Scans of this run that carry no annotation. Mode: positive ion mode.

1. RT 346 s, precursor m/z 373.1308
55.963 = 6 / 148.124 = 6 / 153.126 = 6 / 157.099 = 5 / 167.145 = 6 / 171.134 = 7
231.109 = 5 / 292.793 = 6 / 293.208 = 100 / 293.727 = 6 / 294.209 = 22 / 295.220 = 10
309.180 = 5 / 313.212 = 5 / 316.054 = 5 / 333.214 = 6 / 371.162 = 7 / 373.131 = 10

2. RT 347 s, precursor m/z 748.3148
384.044 = 3 / 463.165 = 3 / 507.198 = 6 / 645.253 = 4 / 646.258 = 3 / 647.253 = 3
663.265 = 17 / 664.264 = 5 / 665.265 = 5 / 666.269 = 4 / 704.294 = 5 / 728.351 = 5
729.357 = 5 / 730.341 = 3 / 730.378 = 3 / 731.372 = 3 / 732.323 = 6 / 748.318 = 100

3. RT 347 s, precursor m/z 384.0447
107.089 = 7 / 121.097 = 8 / 137.108 = 8 / 153.001 = 9 / 165.132 = 9 / 168.065 = 8
178.985 = 8 / 200.048 = 9 / 211.142 = 9 / 279.191 = 7 / 319.182 = 9 / 320.250 = 7
321.191 = 7 / 330.165 = 9 / 346.657 = 10 / 373.211 = 9 / 382.050 = 30 / 384.045 = 100

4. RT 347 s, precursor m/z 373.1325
119.091 = 4 / 131.046 = 5 / 161.128 = 5 / 183.111 = 4 / 196.102 = 6 / 214.918 = 4
226.959 = 5 / 264.049 = 5 / 269.079 = 5 / 293.207 = 100 / 294.213 = 19 / 295.188 = 5
350.652 = 5 / 355.670 = 4 / 357.023 = 4 / 370.199 = 5 / 371.169 = 5 / 373.131 = 8

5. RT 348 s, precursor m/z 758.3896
90.976 = 48 / 139.094 = 47 / 180.139 = 62 / 208.097 = 92 / 208.127 = 61 / 425.164 = 48
523.243 = 62 / 646.272 = 52 / 711.954 = 50 / 713.951 = 72 / 718.317 = 62 / 724.348 = 78
738.356 = 71 / 739.344 = 49 / 740.354 = 51 / 742.359 = 55 / 756.341 = 55 / 756.386 = 100

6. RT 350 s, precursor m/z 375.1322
117.067 = 3 / 137.050 = 4 / 147.082 = 4 / 163.115 = 4 / 212.010 = 4 / 247.081 = 5
256.119 = 4 / 279.091 = 4 / 293.208 = 100 / 294.211 = 23 / 301.130 = 4 / 331.697 = 4
338.118 = 4 / 341.206 = 4 / 358.653 = 4 / 373.134 = 5 / 373.266 = 5 / 375.130 = 16

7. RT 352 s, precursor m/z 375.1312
104.944 = 5 / 116.068 = 4 / 138.021 = 4 / 140.008 = 5 / 187.067 = 4 / 208.030 = 5
253.869 = 4 / 261.060 = 5 / 285.064 = 4 / 293.208 = 100 / 294.212 = 31 / 295.210 = 4
333.141 = 5 / 337.840 = 4 / 355.157 = 8 / 373.134 = 9 / 373.271 = 6 / 375.130 = 32

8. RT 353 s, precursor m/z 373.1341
96.990 = 7 / 167.086 = 7 / 180.988 = 7 / 223.057 = 8 / 231.040 = 9 / 277.216 = 8
285.148 = 11 / 291.195 = 8 / 293.208 = 100 / 294.045 = 9 / 294.208 = 12 / 311.180 = 8
335.674 = 8 / 337.660 = 10 / 355.133 = 8 / 370.716 = 9 / 371.162 = 17 / 373.135 = 28

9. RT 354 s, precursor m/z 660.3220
230.152 = 19 / 280.109 = 10 / 292.108 = 17 / 310.118 = 11 / 333.217 = 11 / 337.119 = 10
610.288 = 100 / 611.290 = 31 / 612.284 = 42 / 613.297 = 12 / 615.905 = 14 / 625.270 = 16
626.276 = 20 / 642.314 = 69 / 643.319 = 33 / 644.316 = 37 / 645.305 = 20 / 660.325 = 31

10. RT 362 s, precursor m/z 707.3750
134.097 = 2 / 156.078 = 2 / 198.133 = 2 / 302.173 = 3 / 303.175 = 2 / 320.252 = 2
445.248 = 6 / 446.207 = 3 / 446.247 = 3 / 463.249 = 3 / 560.310 = 17 / 561.309 = 7
569.270 = 3 / 585.264 = 4 / 680.318 = 3 / 686.397 = 3 / 705.400 = 2 / 707.376 = 100

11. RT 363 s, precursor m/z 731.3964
120.080 = 13 / 223.156 = 11 / 228.101 = 14 / 243.116 = 13 / 244.134 = 13 / 244.167 = 20
245.172 = 11 / 246.111 = 32 / 247.113 = 12 / 290.198 = 11 / 315.164 = 19 / 345.175 = 18
442.232 = 17 / 443.231 = 14 / 460.249 = 26 / 685.394 = 20 / 712.348 = 12 / 731.403 = 100

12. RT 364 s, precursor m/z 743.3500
172.025 = 12 / 277.079 = 11 / 359.160 = 13 / 371.147 = 10 / 377.170 = 14 / 379.182 = 10
409.199 = 17 / 411.188 = 11 / 547.248 = 12 / 639.279 = 10 / 657.278 = 19 / 679.348 = 16
707.352 = 10 / 710.314 = 10 / 725.341 = 19 / 726.333 = 12 / 741.305 = 12 / 743.351 = 100

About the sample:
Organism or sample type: Cyanobacteria
Acquired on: maXis
Preparation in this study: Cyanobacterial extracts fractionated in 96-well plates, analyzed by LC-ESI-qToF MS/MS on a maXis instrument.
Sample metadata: method: LC-ESI-qToF MS/MS, maXis
Dataset: Cyanobacteria
